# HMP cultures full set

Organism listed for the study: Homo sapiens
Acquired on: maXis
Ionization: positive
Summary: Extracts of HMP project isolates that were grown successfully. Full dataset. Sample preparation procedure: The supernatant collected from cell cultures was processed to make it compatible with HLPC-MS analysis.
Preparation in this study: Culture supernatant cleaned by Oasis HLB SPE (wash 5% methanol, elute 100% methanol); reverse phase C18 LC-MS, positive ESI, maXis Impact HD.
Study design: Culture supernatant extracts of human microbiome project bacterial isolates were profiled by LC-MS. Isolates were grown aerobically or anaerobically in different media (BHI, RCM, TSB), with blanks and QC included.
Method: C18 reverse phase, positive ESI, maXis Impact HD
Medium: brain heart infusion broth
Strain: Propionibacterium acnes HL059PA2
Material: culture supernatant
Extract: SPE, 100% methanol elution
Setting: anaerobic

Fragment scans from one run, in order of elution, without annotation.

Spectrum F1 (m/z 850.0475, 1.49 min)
mz,intensity
132.9852,102
225.9329,53
232.9167,66
233.9744,82
235.9897,55
236.9645,69
245.9415,113
246.9265,75
247.9306,62
263.9044,55
299.9223,104
317.9349,58
320.9127,60
337.9473,71
403.8359,62
413.9333,51
432.9422,49
466.2954,66
522.1434,55
675.9780,146
693.9904,80
720.1949,55
756.8734,53
807.6386,62
807.9039,64
808.0029,999
809.0063,186
830.3779,60

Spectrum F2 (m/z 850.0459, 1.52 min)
mz,intensity
146.0264,95
161.9483,59
212.9129,62
215.9688,80
227.9201,57
228.9099,111
232.9117,62
247.9300,111
248.9099,72
256.9654,64
341.9066,57
342.9512,121
425.9621,72
429.9456,57
436.9813,80
451.9464,59
465.6919,57
518.7463,62
543.9675,57
545.9706,80
563.9700,216
572.8444,93
751.2959,75
771.4879,90
807.8857,64
808.0001,999
808.4080,82
809.0030,165

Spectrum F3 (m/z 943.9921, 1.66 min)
mz,intensity
98.9186,84
108.0423,119
133.9832,78
245.8777,51
321.9287,51
323.9630,51
516.7758,51
530.6005,51
531.6854,51
541.0060,51
604.6356,49
674.7755,51
693.7103,57
698.7964,62
708.7266,67
716.7465,54
757.5567,38
765.4554,43
765.4917,38
781.7006,40
796.8064,51
799.7422,81
817.5389,59
839.5812,38
850.5499,40
865.6608,40
891.6051,70
943.9868,999

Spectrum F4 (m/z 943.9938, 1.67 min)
mz,intensity
316.8130,102
436.7038,90
460.8559,71
488.6570,122
492.9791,67
502.2294,87
510.7210,106
540.6590,87
544.8366,51
598.7602,63
618.7198,87
636.6916,55
680.7368,138
698.5487,63
700.7502,63
701.6155,59
723.0223,134
724.6183,75
734.6462,59
753.6894,51
792.6176,71
799.5843,63
825.8210,59
838.6258,63
870.3552,79
937.8658,87
941.4731,63
943.9897,999

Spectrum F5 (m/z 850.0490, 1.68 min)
mz,intensity
151.0069,103
175.9828,121
182.9656,89
185.9284,98
201.9648,103
207.9530,126
227.9295,103
237.9440,112
244.9242,103
245.9384,205
284.9228,89
321.1970,121
342.8971,98
412.9811,154
440.9922,126
451.9553,173
482.0199,117
536.7722,103
552.0229,117
606.6718,93
676.9872,93
729.0636,145
808.0169,999
808.7761,103
809.0131,229
810.0140,117
822.8942,140
850.0445,280

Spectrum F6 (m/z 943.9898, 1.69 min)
mz,intensity
80.9494,75
226.9577,44
398.9706,72
420.8784,82
427.4508,58
450.9178,79
514.9701,72
524.8901,65
526.6954,89
539.6888,103
550.6490,130
554.7449,62
560.6489,82
598.7596,79
622.0291,58
622.7336,55
635.7189,51
667.9454,48
689.5760,75
704.7563,62
716.9367,58
752.6771,48
781.6961,48
782.6525,123
786.8842,72
804.6866,62
837.1323,110
943.9857,999

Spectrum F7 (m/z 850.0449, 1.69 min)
mz,intensity
144.9487,65
212.9151,67
227.9214,137
236.9626,60
266.9278,55
280.8846,65
284.9025,55
299.9298,89
337.9459,75
451.9584,112
461.0020,60
466.7773,52
543.9667,80
552.7055,52
563.9511,62
584.9520,62
616.0361,55
629.7856,62
667.3607,52
675.9771,166
677.7371,55
677.9697,55
680.7000,104
696.0027,55
730.7094,75
751.5364,55
808.0004,999
809.0179,239

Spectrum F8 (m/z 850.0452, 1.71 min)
mz,intensity
90.9763,118
152.9952,89
193.9903,78
215.9144,71
247.9475,107
315.8517,100
317.9429,82
320.9247,71
327.8863,132
359.9391,114
396.7678,89
414.9329,93
432.9484,121
499.8081,136
620.8675,100
630.1562,93
636.8561,75
659.1447,136
671.6747,78
675.9028,71
675.9701,103
704.8081,125
720.6241,89
738.1436,118
807.9996,999
808.0624,189
809.0111,150
850.0450,107

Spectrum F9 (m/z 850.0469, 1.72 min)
mz,intensity
147.9958,80
153.9874,65
165.9405,75
203.0504,90
236.9575,77
243.9395,65
245.9390,184
246.9202,162
308.8720,85
321.9282,65
357.9508,77
431.8707,77
431.9558,72
451.9447,65
490.8979,62
560.8894,65
564.9833,67
584.9717,80
675.6208,67
675.9821,92
676.1440,65
705.6735,75
736.6849,77
744.7231,72
760.4263,77
808.0021,999
808.9985,267
850.0459,105

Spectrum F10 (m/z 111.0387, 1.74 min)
mz,intensity
77.9985,76
79.0192,236
87.0045,835
87.9958,32
88.0219,383
88.1011,27
89.0267,34
91.0229,46
96.0091,999
97.0284,490
98.0241,21
99.0133,129
100.0346,78
105.0136,44
106.0164,116

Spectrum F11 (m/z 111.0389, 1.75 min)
mz,intensity
77.9978,91
79.0166,232
84.0804,25
87.0038,999
87.1042,37
88.0230,630
89.0277,21
90.0192,40
96.0085,967
96.1148,48
97.0287,626
98.0078,37
99.0142,69
99.9491,33
100.0326,73
101.0292,36
105.0140,181
105.9407,15
106.0110,46
111.0425,42

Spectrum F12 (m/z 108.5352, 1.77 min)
mz,intensity
78.0007,119
86.0072,328
87.0049,279
88.0204,111
90.9464,217
95.0112,561
96.0105,999
105.0136,188

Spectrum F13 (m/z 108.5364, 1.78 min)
mz,intensity
87.0028,755
96.0083,999
105.0126,194

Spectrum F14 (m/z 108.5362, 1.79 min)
mz,intensity
86.0056,198
87.0030,732
87.0880,101
88.0243,53
95.0049,129
95.1331,41
96.0085,999
97.0106,116
97.0273,66
98.0151,75
105.0155,286

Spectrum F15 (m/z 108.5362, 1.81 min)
mz,intensity
86.0083,312
87.0043,882
88.0066,135
88.0216,218
90.9456,75
95.0106,105
96.0093,999
97.0311,124

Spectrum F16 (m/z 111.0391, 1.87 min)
mz,intensity
78.0019,34
79.0170,226
79.1011,43
82.9962,29
87.0042,780
87.9035,17
87.9288,21
87.9987,31
88.0232,999
88.0881,26
96.0085,766
97.0282,670
99.0129,209
99.9432,49
100.0216,37
105.0148,68
105.1361,14
108.0189,33
109.0353,58

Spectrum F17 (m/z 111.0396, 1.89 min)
mz,intensity
77.0086,46
77.9997,153
79.0169,240
80.0231,48
82.9952,45
84.9618,36
87.0038,999
87.9148,19
88.0228,938
88.0948,22
88.1137,28
96.0091,969
96.0547,31
97.0007,31
97.0272,713
99.0131,57
99.9462,39
100.0363,103
105.0105,31
108.0200,54

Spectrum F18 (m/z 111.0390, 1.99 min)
mz,intensity
79.0177,476
87.0035,801
87.0676,26
88.0228,999
89.0284,77
96.0092,823
97.0279,770
99.0023,45
105.0124,37
107.0127,46
108.0194,61
108.0356,42
111.0368,50

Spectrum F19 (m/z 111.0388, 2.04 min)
mz,intensity
79.0176,383
83.0484,30
87.0040,999
88.0237,595
88.0823,49
90.9486,46
96.0102,705
97.0273,509
99.0133,162
105.0200,74
106.0220,51

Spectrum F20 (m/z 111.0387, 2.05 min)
mz,intensity
77.9981,96
79.0176,286
81.0148,50
82.9999,50
87.0035,999
88.0238,389
90.9489,45
96.0100,772
97.0098,43
97.0295,186
98.8547,22
99.0127,156
99.9474,31
100.0306,33
105.0120,78
105.9359,28
108.0142,35

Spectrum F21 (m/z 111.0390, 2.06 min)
mz,intensity
77.9988,75
79.0216,119
87.0040,763
88.0007,135
88.0230,485
91.0315,117
93.0725,60
96.0091,999
97.0281,252
98.9455,47
99.0170,44
100.0333,70
100.9387,70
108.0133,78
108.9535,73

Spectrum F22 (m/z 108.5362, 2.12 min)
mz,intensity
77.9996,164
79.0176,97
86.0053,67
87.0037,630
88.0199,116
90.9450,83
91.9989,73
92.0482,51
95.0144,108
96.0091,999
104.0162,81
105.0092,62

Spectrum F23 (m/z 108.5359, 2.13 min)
mz,intensity
86.0066,141
87.0040,999
88.0048,101
90.9468,73
95.0092,98
96.0097,461
105.0128,383

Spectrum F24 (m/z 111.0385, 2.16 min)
mz,intensity
77.9956,233
79.0147,44
87.0032,496
88.0240,999
95.0301,92
95.9899,92
96.0099,581
97.0285,207
97.9055,85
99.0103,189
100.1226,122
108.9188,44

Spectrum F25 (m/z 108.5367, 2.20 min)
mz,intensity
77.9963,105
79.0198,134
86.0058,118
87.0040,999
87.0734,98
88.0234,105
95.0095,154
96.0097,691
97.0287,216
98.0183,111

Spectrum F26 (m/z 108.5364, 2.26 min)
mz,intensity
86.0063,381
86.8864,52
87.0041,999
87.1167,46
90.9482,57
93.9875,82
95.0305,73
96.0084,670
98.0356,63
105.0144,294

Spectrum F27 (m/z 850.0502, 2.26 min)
mz,intensity
107.9686,92
135.9723,83
185.9469,67
187.9476,89
243.9429,80
244.9218,77
246.9171,211
248.9007,116
248.9183,156
263.9003,70
340.9632,83
344.7763,95
357.9408,80
357.9741,64
359.9709,83
403.9539,67
476.8251,89
575.8663,67
584.9538,74
585.7668,95
679.8465,74
680.7894,80
748.5311,92
756.8356,74
807.9921,999
808.9933,221
809.9910,86
811.0263,98

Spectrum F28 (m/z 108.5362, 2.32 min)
mz,intensity
77.9997,183
79.0184,95
82.9970,78
87.0048,813
88.0229,196
90.9034,72
95.0099,242
96.0095,999
96.0984,46
97.0294,85
98.0090,75
105.0112,166

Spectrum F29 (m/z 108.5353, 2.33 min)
mz,intensity
86.0052,179
87.0033,999
90.9355,55
95.0102,165
96.0083,454
97.0226,66
98.0169,252
105.0164,179

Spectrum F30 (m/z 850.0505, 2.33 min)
mz,intensity
153.0061,94
229.9224,91
236.9520,85
246.9271,88
247.9357,91
248.9205,72
250.9004,72
271.9337,69
319.9358,97
348.9730,110
364.9907,79
402.9058,85
408.8227,79
449.9504,72
519.7962,75
532.5480,116
543.9705,189
563.9821,138
580.8437,79
617.9980,110
628.7780,79
650.6280,72
675.9893,195
695.9344,79
720.3691,88
759.2681,75
807.9987,999
809.0050,330

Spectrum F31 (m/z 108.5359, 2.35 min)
mz,intensity
77.9960,112
82.9236,112
86.0053,387
87.0031,693
95.0111,408
96.0091,999
99.0117,138
99.9462,107
105.0127,133

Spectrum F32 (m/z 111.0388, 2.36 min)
mz,intensity
77.1102,34
79.0183,525
82.0633,44
87.0045,999
88.0234,836
91.0236,47
96.0096,782
97.0281,531
98.0264,51
99.0112,150
99.9459,44
100.0131,45
105.0154,131
106.0324,55

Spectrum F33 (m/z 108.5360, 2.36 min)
mz,intensity
77.0034,138
86.0078,200
87.0038,526
95.0154,76
96.0081,999
105.0149,250

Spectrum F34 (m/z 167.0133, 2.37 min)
mz,intensity
84.9594,999
96.0428,167
101.9548,143
102.9723,69
120.9828,79
124.0439,157
125.9856,162
127.0263,113
141.0726,84
144.9836,143
147.9427,133
161.9959,54

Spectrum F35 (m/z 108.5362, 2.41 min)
mz,intensity
77.9854,77
86.0059,316
87.0050,999
88.0226,74
96.0098,405
97.0248,83
105.0156,86

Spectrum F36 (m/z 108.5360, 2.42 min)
mz,intensity
86.0037,111
87.0039,999
88.0232,53
90.9051,77
95.0113,105
96.0090,800
97.0117,64
97.9556,47
100.9390,69
106.0327,83

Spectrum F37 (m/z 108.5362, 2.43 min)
mz,intensity
86.0099,58
87.0044,340
88.0222,85
96.0098,999
97.0279,204
99.9501,53
105.0196,63

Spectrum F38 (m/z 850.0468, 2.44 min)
mz,intensity
184.9640,54
185.9482,52
205.9218,56
223.0927,59
228.9070,54
245.9454,54
272.0282,68
397.0227,54
431.9515,77
440.7516,54
443.7780,77
504.8294,61
543.9563,88
563.9714,88
564.4478,77
648.3976,61
655.9789,68
664.2545,77
675.9852,110
676.2321,59
687.7299,63
718.5681,61
780.6832,61
808.0001,999
809.0113,129
810.0176,79
846.0063,59
850.0496,124

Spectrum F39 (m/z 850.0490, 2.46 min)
mz,intensity
153.9866,128
175.9881,61
226.9422,70
236.9575,61
246.9149,110
248.9117,151
271.9349,64
409.9514,67
419.7963,81
432.9188,81
437.2287,67
539.1717,75
544.9466,73
563.9761,84
635.9645,145
641.8566,70
650.6165,84
668.8481,105
675.9793,229
676.9839,107
683.2919,75
728.3192,81
744.2728,84
808.0022,999
809.0074,203
809.0955,64
831.9078,67
850.0438,122

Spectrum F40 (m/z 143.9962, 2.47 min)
mz,intensity
79.0195,209
80.9907,147
84.9578,999
85.0376,152
88.0223,909
97.0280,819
98.9843,68
100.0327,542
102.0315,186
109.0189,79
111.0394,152
122.0216,181
125.9574,130
125.9821,181
140.9885,79

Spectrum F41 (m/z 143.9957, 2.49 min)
mz,intensity
79.0180,46
84.9593,290
88.0230,999
90.0194,113
97.0248,126
100.0285,168
102.0312,109
102.9686,118
109.0043,101
109.0388,319
111.0379,256
120.9730,88
121.9659,80
122.0190,227
127.0749,97
128.0174,109

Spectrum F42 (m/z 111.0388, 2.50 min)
mz,intensity
78.0639,16
79.0183,307
82.9947,18
86.0229,29
87.0041,550
88.0233,760
90.8584,13
96.0091,999
96.8819,38
97.0278,272
97.1181,29
98.0090,38
99.0126,100
99.9437,18
102.0391,48
105.0152,71

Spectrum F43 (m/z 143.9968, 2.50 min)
mz,intensity
78.9683,92
79.0290,123
80.0143,70
84.9602,215
88.0235,999
91.0116,98
97.0279,495
99.1092,64
102.0300,157
104.0422,56
111.0395,258
121.9654,48
122.0205,176
123.0177,56

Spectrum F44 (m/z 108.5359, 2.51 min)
mz,intensity
77.9988,274
78.9956,82
86.0058,181
86.0858,116
87.0044,346
96.0084,999
97.0241,103

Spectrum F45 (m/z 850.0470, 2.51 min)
mz,intensity
153.0015,69
154.9953,78
157.9834,91
228.9126,75
231.0810,101
232.9172,98
244.8498,127
246.9264,124
281.3337,85
296.8546,69
315.9398,82
317.9384,91
319.1463,69
333.1406,75
451.9388,75
513.2520,82
563.9739,101
580.6924,75
583.9691,160
655.9487,72
675.9859,163
787.8264,72
802.4302,75
804.7413,85
808.0037,999
808.9800,124
812.2569,72
825.8120,75

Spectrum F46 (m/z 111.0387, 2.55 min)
mz,intensity
78.0012,53
79.0025,42
79.0178,130
82.9257,75
87.0037,999
87.1017,53
88.0230,902
88.1122,46
90.9468,33
96.0092,973
97.0280,594
98.0303,54
99.0140,234
100.0291,60
104.8617,33
105.0144,70
109.0396,56

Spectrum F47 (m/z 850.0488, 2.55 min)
mz,intensity
153.0002,57
212.9117,96
232.9230,72
247.9185,86
278.9690,64
316.9383,64
343.8083,69
386.8640,74
392.7296,72
412.9267,59
448.1281,86
462.7512,62
526.8353,69
543.9702,111
545.7599,74
568.7868,57
588.7674,59
616.8547,84
655.9762,79
675.9748,69
710.7202,76
731.7590,74
768.6824,67
774.5621,89
807.9235,128
808.0027,999
809.0074,81
850.0551,197

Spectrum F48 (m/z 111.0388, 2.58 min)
mz,intensity
77.9988,55
79.0176,122
87.0036,909
88.0223,509
88.1010,60
94.0307,34
96.0094,999
96.0837,23
97.0278,527
98.0304,69
99.0170,64
105.0135,134
106.0161,54
106.9385,54
109.0111,42

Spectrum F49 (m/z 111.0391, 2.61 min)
mz,intensity
75.0101,58
77.9999,23
79.0179,172
82.9966,40
87.0043,417
87.1066,30
88.0242,255
90.0082,55
96.0095,999
97.0279,433
99.0125,43
100.9446,36
103.8571,33
103.8815,49
105.0051,47

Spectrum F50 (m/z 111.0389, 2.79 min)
mz,intensity
78.0021,60
79.0193,417
87.0037,999
88.0226,591
90.8676,31
96.0086,979
97.0283,531
98.0278,80
99.0107,148
103.0190,74
108.0085,80
108.1165,40

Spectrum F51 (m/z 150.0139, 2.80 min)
mz,intensity
80.9518,210
80.9900,273
87.0050,999
88.0030,347
97.0277,294
99.0124,442
99.8915,137
105.0104,263
109.0231,294
110.0170,662
111.0154,379
115.0173,263
122.0180,294
128.0153,179
131.9713,158
132.9403,231
146.0382,368
150.0172,558
